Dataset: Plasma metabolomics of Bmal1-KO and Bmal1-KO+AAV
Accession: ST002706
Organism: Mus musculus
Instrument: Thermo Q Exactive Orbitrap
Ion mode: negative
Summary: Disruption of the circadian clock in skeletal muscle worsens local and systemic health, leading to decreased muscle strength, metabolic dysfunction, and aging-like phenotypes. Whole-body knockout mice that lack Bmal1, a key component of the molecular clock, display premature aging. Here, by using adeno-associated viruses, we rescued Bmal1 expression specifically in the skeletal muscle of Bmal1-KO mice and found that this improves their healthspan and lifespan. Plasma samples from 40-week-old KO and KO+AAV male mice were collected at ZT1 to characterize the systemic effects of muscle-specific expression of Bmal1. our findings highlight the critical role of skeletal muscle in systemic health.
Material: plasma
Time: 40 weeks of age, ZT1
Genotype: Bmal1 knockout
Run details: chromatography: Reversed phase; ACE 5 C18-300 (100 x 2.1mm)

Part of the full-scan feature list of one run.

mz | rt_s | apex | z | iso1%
361.113 | 457 | 1.7e5 | 1 | 20
173.082 | 457 | 1.3e5 | 1 | 11
242.049 | 457 | 6.1e5 | 1 | 12
293.124 | 458 | 6.9e5 | 1 | 13
350.976 | 458 | 1.2e5 | 1 | 12
123.045 | 458 | 1.9e5 | 1 | 7
227.103 | 458 | 1.5e5 | 1 | 13
195.114 | 459 | 2.4e5 | 1 | 14
171.012 | 459 | 1.9e5 | 1 | 9
127.022 | 459 | 1.6e5 | 1 | 8
189.113 | 459 | 1.2e5 | 1 | 13
216.981 | 460 | 1.9e5 | 1 | 6
224.999 | 460 | 1.0e5 | - | -
411.127 | 461 | 2.0e5 | 1 | 19
220.065 | 461 | 4.4e5 | 1 | 10
158.978 | 461 | 4.1e5 | - | -
203.092 | 461 | 1.3e5 | 1 | 9
242.943 | 462 | 1.5e5 | - | -
193.062 | 462 | 8.1e5 | 1 | 9
285.134 | 462 | 3.8e5 | 1 | 16
175.984 | 462 | 3.1e5 | 1 | 5
252.979 | 462 | 1.5e5 | - | -
303.018 | 463 | 1.2e5 | 1 | 13
144.045 | 463 | 1.2e5 | - | -
251.067 | 463 | 3.3e5 | 1 | 12
152.035 | 463 | 2.3e5 | 1 | 9
215.997 | 463 | 1.1e5 | - | -
243.085 | 464 | 1.1e5 | - | -
199.059 | 464 | 5.3e5 | 1 | 8
290.064 | 464 | 2.9e5 | 1 | 12
342.076 | 464 | 2.7e5 | 1 | 21
256.080 | 464 | 2.7e5 | 1 | 11
258.043 | 464 | 1.9e5 | - | -
187.097 | 464 | 1.7e5 | - | -
227.103 | 464 | 1.2e5 | - | -
264.060 | 464 | 4.8e5 | 1 | 24
220.083 | 464 | 3.1e5 | 1 | 14
234.080 | 464 | 1.7e5 | - | -
336.059 | 464 | 1.4e5 | 1 | 29
307.984 | 464 | 1.1e5 | - | -
302.088 | 464 | 1.1e5 | - | -
291.018 | 465 | 1.1e5 | - | -
172.991 | 465 | 7.2e5 | 1 | 7
338.091 | 465 | 4.4e5 | 1 | 16
272.059 | 465 | 3.6e5 | - | -
451.166 | 465 | 2.5e5 | 1 | 34
282.989 | 465 | 2.1e5 | - | -
186.077 | 465 | 2.1e5 | - | -
295.056 | 465 | 1.3e5 | - | -
212.002 | 465 | 1.0e5 | - | -
306.101 | 465 | 8.3e5 | 1 | 15
225.077 | 465 | 1.9e5 | - | -
503.179 | 465 | 1.8e5 | - | -
659.248 | 465 | 1.4e5 | - | -
664.281 | 465 | 1.0e5 | 1 | 48
252.107 | 465 | 5.6e5 | 1 | 12
242.077 | 465 | 4.5e5 | - | -
161.082 | 465 | 2.2e5 | - | -
287.149 | 465 | 1.8e5 | - | -
75.030 | 465 | 1.7e5 | - | -
96.969 | 465 | 1.5e5 | - | -
205.789 | 465 | 1.3e5 | - | -
448.147 | 465 | 4.8e5 | 1 | 34
203.383 | 465 | 2.4e5 | - | -
124.007 | 465 | 2.3e5 | - | -
170.082 | 465 | 2.3e5 | - | -
206.408 | 465 | 2.0e5 | - | -
88.988 | 465 | 1.9e5 | - | -
228.088 | 465 | 1.8e5 | - | -
116.928 | 465 | 1.3e5 | - | -
219.077 | 465 | 1.1e5 | - | -
652.228 | 465 | 1.0e5 | 1 | 26
145.050 | 466 | 7.9e5 | 1 | 8
500.160 | 466 | 3.4e5 | - | -
661.263 | 466 | 2.7e5 | 1 | 50
142.066 | 466 | 2.6e5 | - | -
214.108 | 466 | 2.1e5 | - | -
74.024 | 466 | 1.9e5 | - | -
145.084 | 466 | 1.8e5 | - | -
162.111 | 466 | 1.6e5 | - | -
256.119 | 466 | 1.2e5 | - | -
201.077 | 466 | 1.2e5 | - | -
230.013 | 466 | 5.8e5 | 1 | 11
249.088 | 466 | 5.3e5 | 1 | 26
239.059 | 466 | 4.7e5 | 1 | 14
159.093 | 466 | 2.1e5 | - | -
202.779 | 466 | 2.0e5 | - | -
405.145 | 466 | 1.8e5 | - | -
246.992 | 466 | 1.8e5 | - | -
244.074 | 466 | 1.5e5 | - | -
187.061 | 466 | 1.3e5 | - | -
658.245 | 466 | 3.2e5 | - | -
445.128 | 466 | 3.2e5 | 1 | 28
217.061 | 466 | 2.3e5 | - | -
243.123 | 466 | 1.6e5 | - | -
189.077 | 466 | 1.1e5 | - | -
262.127 | 466 | 1.1e5 | - | -
224.056 | 466 | 6.1e5 | - | -
284.125 | 466 | 4.2e5 | - | -
494.144 | 466 | 1.3e5 | 1 | 50
235.072 | 466 | 1.3e5 | - | -
221.990 | 466 | 1.5e5 | - | -
165.019 | 467 | 2.9e5 | - | -
497.139 | 467 | 2.4e5 | - | -
373.077 | 467 | 1.8e5 | - | -
173.986 | 467 | 1.3e5 | - | -
129.019 | 467 | 1.2e5 | - | -
299.071 | 467 | 1.0e5 | - | -
88.987 | 467 | 1.7e5 | - | -
88.003 | 467 | 1.1e5 | - | -
157.050 | 467 | 5.8e5 | 1 | 8
113.061 | 467 | 5.6e5 | - | -
275.023 | 467 | 3.7e5 | - | -
287.044 | 467 | 1.7e5 | - | -
179.039 | 467 | 1.4e5 | - | -
383.145 | 467 | 1.3e5 | - | -
283.094 | 467 | 1.2e5 | - | -
218.997 | 467 | 1.1e5 | - | -
196.025 | 467 | 6.8e5 | 1 | 11
261.041 | 467 | 6.1e5 | 1 | 14
117.019 | 467 | 4.5e5 | 1 | 7
213.077 | 467 | 4.1e5 | 1 | 9
152.035 | 467 | 2.8e5 | - | -
393.080 | 467 | 2.0e5 | 1 | 19
312.072 | 467 | 5.7e5 | 1 | 12
87.008 | 467 | 4.0e5 | - | -
276.018 | 467 | 3.9e5 | - | -
333.040 | 467 | 2.0e5 | - | -
215.092 | 467 | 1.8e5 | - | -
167.035 | 467 | 1.6e5 | - | -
136.040 | 467 | 1.0e5 | - | -
324.072 | 468 | 3.9e5 | 1 | 12
339.057 | 468 | 3.2e5 | 1 | 17
342.076 | 468 | 2.0e5 | 1 | 20
288.060 | 468 | 1.1e5 | - | -
175.025 | 468 | 1.1e5 | - | -
326.088 | 468 | 5.7e5 | 1 | 14
237.051 | 468 | 3.8e5 | 1 | 10
372.093 | 468 | 2.8e5 | 1 | 19
285.061 | 468 | 1.5e5 | 1 | 15
201.038 | 469 | 1.9e5 | - | -
174.002 | 469 | 1.3e5 | - | -
337.054 | 469 | 3.2e5 | 1 | 15
369.082 | 470 | 2.5e5 | 1 | 19
144.045 | 470 | 1.9e5 | - | -
224.999 | 470 | 1.4e5 | - | -
256.022 | 470 | 1.2e5 | 1 | 11
203.002 | 470 | 2.2e5 | 1 | 9
262.127 | 470 | 2.0e5 | 1 | 18
248.960 | 471 | 2.4e5 | - | -
171.066 | 471 | 1.8e5 | 1 | 8
200.986 | 471 | 1.7e5 | 1 | 8
270.008 | 471 | 1.1e5 | 1 | 13
138.056 | 472 | 4.3e5 | 1 | 7
182.046 | 472 | 1.2e5 | 1 | 9
222.078 | 472 | 1.0e5 | - | -
307.093 | 472 | 1.5e5 | 1 | 18
247.028 | 472 | 4.2e5 | 1 | 10
125.024 | 473 | 6.2e5 | 1 | 6
237.001 | 473 | 2.5e5 | 1 | 10
408.090 | 474 | 1.5e5 | 1 | 18
315.096 | 474 | 5.3e5 | 1 | 16
128.035 | 474 | 1.3e5 | - | -
313.086 | 474 | 1.1e5 | 1 | 15
382.114 | 474 | 1.5e5 | 1 | 16
172.098 | 474 | 1.4e5 | 1 | 11
387.166 | 475 | 1.5e5 | 1 | 19
146.938 | 476 | 2.5e5 | - | -
180.973 | 476 | 3.7e5 | - | -
326.088 | 476 | 2.7e5 | 1 | 15
190.928 | 476 | 2.6e5 | - | -
102.956 | 476 | 2.2e5 | - | -
241.119 | 476 | 2.1e5 | 1 | 14
320.075 | 476 | 1.2e5 | 1 | 14
391.124 | 477 | 1.9e5 | 1 | 19
433.113 | 478 | 2.7e5 | 1 | 23
267.046 | 478 | 2.6e5 | 1 | 8
189.030 | 478 | 1.6e5 | 1 | 9
356.098 | 478 | 1.1e5 | 1 | 19
285.132 | 478 | 2.6e5 | 1 | 13
243.085 | 478 | 2.3e5 | 1 | 9
216.049 | 478 | 1.4e5 | 1 | 9
162.056 | 479 | 3.2e5 | 1 | 10
180.030 | 479 | 2.7e5 | 1 | 10
211.061 | 479 | 1.2e5 | 1 | 12
251.067 | 480 | 6.1e5 | 1 | 12
207.077 | 480 | 1.4e5 | 1 | 12
387.166 | 480 | 1.4e5 | 1 | 19
203.092 | 480 | 2.2e5 | 1 | 9
181.049 | 480 | 5.0e5 | - | -
321.155 | 480 | 2.0e5 | 1 | 17
249.036 | 480 | 1.1e5 | 1 | 9
215.092 | 480 | 1.4e5 | 1 | 11
358.054 | 481 | 4.9e5 | 1 | 17
160.039 | 481 | 1.1e5 | - | -
261.007 | 481 | 5.2e5 | 1 | 11
342.082 | 481 | 2.2e5 | 1 | 17
281.060 | 481 | 1.1e5 | 1 | 14
755.384 | 482 | 3.7e5 | 1 | 44
239.103 | 482 | 2.9e5 | 1 | 12
201.038 | 482 | 1.5e5 | - | -
245.012 | 482 | 5.0e5 | 1 | 11
155.035 | 482 | 2.4e5 | 1 | 8
171.066 | 482 | 1.7e5 | 1 | 10
231.041 | 482 | 1.5e5 | 1 | 14
178.978 | 482 | 3.7e5 | 1 | 4
260.023 | 482 | 2.9e5 | - | -
158.082 | 482 | 2.6e5 | - | -
157.012 | 482 | 5.9e5 | 1 | 5
401.156 | 482 | 1.6e5 | 1 | 19
431.192 | 482 | 1.2e5 | 1 | 24
405.177 | 483 | 4.3e5 | 1 | 23
363.166 | 483 | 3.1e5 | 1 | 17
387.127 | 483 | 1.4e5 | 1 | 17
230.997 | 483 | 3.0e5 | 1 | 9
113.989 | 483 | 1.4e5 | - | -
323.070 | 483 | 1.2e5 | 1 | 19
259.072 | 484 | 3.2e5 | 1 | 15
262.091 | 484 | 2.6e5 | 1 | 18
218.996 | 484 | 2.5e5 | 1 | 7
190.051 | 485 | 1.7e5 | 1 | 11
297.004 | 485 | 1.2e5 | 1 | 19
290.064 | 485 | 4.4e5 | 1 | 14
137.024 | 485 | 6.3e5 | 1 | 8
77.039 | 485 | 1.1e5 | - | -
308.008 | 486 | 2.2e5 | 1 | 12
303.018 | 486 | 1.7e5 | 1 | 14
236.009 | 486 | 5.6e5 | 1 | 10
357.109 | 486 | 4.6e5 | - | -
183.029 | 486 | 2.6e5 | 1 | 10
314.025 | 486 | 6.3e5 | 1 | 14
201.113 | 486 | 4.9e5 | 1 | 9
263.028 | 486 | 3.5e5 | 1 | 11
358.113 | 486 | 2.4e5 | 1 | 22
447.078 | 486 | 1.3e5 | 1 | 31
262.012 | 486 | 1.1e5 | - | -
158.119 | 486 | 2.6e5 | 1 | 10
404.192 | 487 | 6.0e5 | 1 | 17
332.080 | 487 | 1.5e5 | 1 | 15
226.106 | 487 | 1.2e5 | - | -
261.088 | 487 | 6.6e5 | - | -
387.166 | 487 | 4.6e5 | 1 | 21
261.134 | 487 | 1.2e5 | 1 | 14
455.068 | 487 | 3.2e5 | 1 | 20
443.167 | 488 | 1.7e5 | 1 | 23
157.050 | 488 | 1.7e5 | 1 | 8
290.014 | 488 | 3.6e5 | 1 | 9
92.983 | 488 | 1.5e5 | - | -
238.069 | 489 | 1.2e5 | - | -
263.140 | 489 | 1.1e5 | 1 | 16
421.136 | 489 | 3.7e5 | 1 | 20
375.130 | 489 | 2.0e5 | 1 | 20
255.088 | 489 | 1.3e5 | 1 | 14
267.046 | 489 | 1.1e5 | 1 | 10
199.059 | 489 | 6.6e5 | 1 | 8
227.129 | 490 | 1.8e5 | 1 | 14
431.192 | 490 | 2.7e5 | 1 | 22
203.002 | 490 | 1.0e5 | - | -
327.108 | 490 | 1.7e5 | 1 | 15
230.997 | 491 | 1.6e5 | 1 | 9
241.001 | 491 | 1.3e5 | - | -
383.098 | 491 | 1.6e5 | 1 | 20
253.083 | 491 | 6.3e5 | 1 | 12
266.994 | 491 | 8.2e5 | 1 | 11
273.091 | 491 | 6.3e5 | 1 | 13
224.999 | 491 | 1.3e5 | - | -
334.982 | 491 | 1.1e5 | 1 | 15
376.064 | 492 | 2.0e5 | 1 | 18
240.085 | 492 | 2.0e5 | 1 | 10
324.015 | 493 | 2.5e5 | 1 | 13
243.171 | 493 | 1.6e5 | 1 | 13
347.977 | 493 | 6.5e5 | 1 | 11
296.979 | 493 | 2.5e5 | 1 | 8
241.119 | 493 | 1.8e5 | 1 | 12
151.040 | 493 | 1.4e5 | - | -
261.123 | 493 | 1.2e5 | - | -
480.003 | 493 | 1.1e5 | - | -
462.968 | 493 | 2.2e5 | - | -
295.964 | 493 | 1.3e5 | - | -
281.984 | 494 | 2.0e5 | 1 | 18
514.980 | 494 | 1.7e5 | - | -
325.981 | 494 | 1.2e5 | 1 | 36
705.059 | 494 | 1.1e5 | 1 | 46
404.192 | 494 | 5.8e5 | 1 | 22
132.045 | 494 | 4.3e5 | 1 | 10
197.808 | 494 | 3.8e5 | - | -
341.960 | 494 | 2.8e5 | 1 | 13
158.847 | 494 | 2.0e5 | - | -
170.833 | 494 | 2.0e5 | - | -
168.836 | 494 | 1.4e5 | - | -
681.983 | 494 | 1.2e5 | - | -
166.833 | 494 | 1.1e5 | - | -
261.007 | 494 | 3.0e5 | - | -
195.811 | 494 | 2.8e5 | - | -
199.806 | 494 | 1.9e5 | - | -
172.830 | 494 | 1.6e5 | - | -
257.818 | 494 | 1.4e5 | - | -
255.822 | 494 | 1.4e5 | - | -
291.959 | 494 | 6.8e5 | 1 | 11
280.993 | 494 | 5.1e5 | - | -
269.961 | 494 | 4.0e5 | - | -
80.964 | 494 | 1.8e5 | - | -
448.990 | 494 | 4.3e5 | 1 | 19
211.678 | 494 | 1.3e5 | - | -
212.321 | 494 | 1.3e5 | - | -
357.931 | 494 | 1.1e5 | - | -
262.091 | 495 | 8.8e5 | 1 | 17
551.097 | 495 | 8.7e5 | 1 | 29
271.958 | 495 | 1.5e5 | - | -
210.994 | 495 | 1.4e5 | - | -
286.089 | 495 | 1.9e5 | - | -
573.079 | 495 | 2.4e5 | 1 | 32
162.056 | 495 | 1.8e5 | - | -
311.124 | 495 | 1.0e5 | - | -
360.070 | 495 | 7.4e5 | 1 | 18
179.035 | 495 | 1.5e5 | - | -
217.107 | 495 | 1.2e5 | - | -
92.007 | 495 | 1.0e5 | - | -
283.069 | 496 | 2.9e5 | 1 | 28
356.098 | 496 | 1.8e5 | 1 | 16
158.082 | 496 | 4.7e5 | - | -
203.093 | 496 | 1.2e5 | 1 | 14
385.113 | 496 | 1.5e5 | 1 | 22
280.974 | 496 | 1.1e5 | - | -
326.979 | 496 | 1.1e5 | 1 | 23
304.122 | 497 | 2.3e5 | 1 | 16
153.019 | 497 | 4.9e5 | 1 | 8
317.033 | 498 | 4.1e5 | 1 | 16
340.994 | 498 | 2.1e5 | 1 | 12
317.124 | 498 | 8.2e5 | 1 | 16
239.997 | 498 | 4.3e5 | 1 | 10
193.050 | 498 | 1.3e5 | - | -
310.000 | 499 | 1.1e5 | 1 | 13
166.051 | 499 | 5.6e5 | 1 | 10
269.100 | 499 | 6.5e5 | 1 | 12
214.108 | 499 | 1.9e5 | 1 | 12
90.027 | 499 | 1.2e5 | - | -
274.112 | 499 | 1.2e5 | 1 | 16
174.023 | 500 | 1.3e5 | - | -
190.051 | 500 | 5.7e5 | 1 | 11
222.026 | 500 | 2.1e5 | 1 | 8
229.144 | 500 | 1.9e5 | 1 | 12
307.139 | 501 | 3.7e5 | 1 | 15
433.113 | 501 | 3.1e5 | 1 | 23
233.006 | 501 | 2.2e5 | 1 | 11
220.061 | 501 | 1.5e5 | 1 | 13
170.082 | 501 | 1.3e5 | 1 | 9
224.999 | 501 | 1.0e5 | - | -
258.038 | 501 | 1.1e5 | 1 | 13
152.035 | 501 | 1.1e5 | - | -
301.038 | 501 | 2.2e5 | 1 | 13
295.130 | 502 | 7.5e5 | 1 | 17
145.087 | 503 | 2.1e5 | - | -
215.092 | 503 | 1.3e5 | 1 | 12
232.117 | 503 | 1.5e5 | 1 | 18
257.103 | 503 | 1.5e5 | 1 | 14
213.964 | 503 | 1.3e5 | 1 | 8
186.113 | 504 | 5.0e5 | 1 | 9
130.087 | 504 | 7.0e5 | 1 | 7
308.072 | 504 | 3.1e5 | 1 | 12
230.056 | 504 | 1.9e5 | 1 | 10
367.184 | 504 | 1.5e5 | 1 | 19
284.111 | 504 | 1.4e5 | 1 | 13
217.054 | 504 | 1.0e5 | 1 | 12
199.097 | 504 | 1.2e5 | - | -
242.996 | 505 | 1.8e5 | 1 | 11
74.024 | 505 | 1.2e5 | - | -
190.051 | 505 | 2.4e5 | - | -
245.012 | 506 | 8.0e5 | 1 | 11
206.028 | 506 | 1.2e5 | - | -
187.097 | 506 | 1.2e5 | - | -
407.122 | 506 | 1.6e5 | 1 | 24
322.024 | 506 | 1.2e5 | 1 | 13
74.024 | 506 | 3.6e5 | - | -
328.041 | 506 | 3.3e5 | 1 | 15
250.025 | 506 | 2.3e5 | 1 | 13
385.140 | 506 | 1.8e5 | 1 | 21
304.080 | 506 | 1.5e5 | 1 | 16
371.134 | 507 | 2.9e5 | 1 | 22
272.057 | 507 | 2.9e5 | 1 | 12
250.071 | 507 | 1.8e5 | 1 | 14
126.092 | 507 | 1.7e5 | 1 | 11
243.123 | 507 | 1.2e5 | 1 | 14
181.054 | 507 | 1.9e5 | 1 | 9
332.125 | 507 | 7.7e5 | 1 | 18
211.025 | 507 | 1.7e5 | - | -
182.082 | 508 | 4.6e5 | 1 | 11
215.032 | 508 | 1.1e5 | - | -
252.085 | 509 | 1.2e5 | 1 | 13
116.050 | 509 | 3.3e5 | - | -
172.040 | 509 | 2.5e5 | 1 | 16
107.050 | 509 | 1.3e5 | - | -
284.017 | 509 | 1.1e5 | 1 | 17
144.045 | 509 | 2.8e5 | - | -
151.040 | 509 | 2.3e5 | 1 | 8
269.012 | 509 | 2.2e5 | - | -
270.007 | 510 | 2.0e5 | 1 | 13
348.087 | 510 | 5.3e5 | 1 | 15
370.069 | 510 | 2.3e5 | 1 | 15
270.096 | 510 | 1.9e5 | 1 | 11
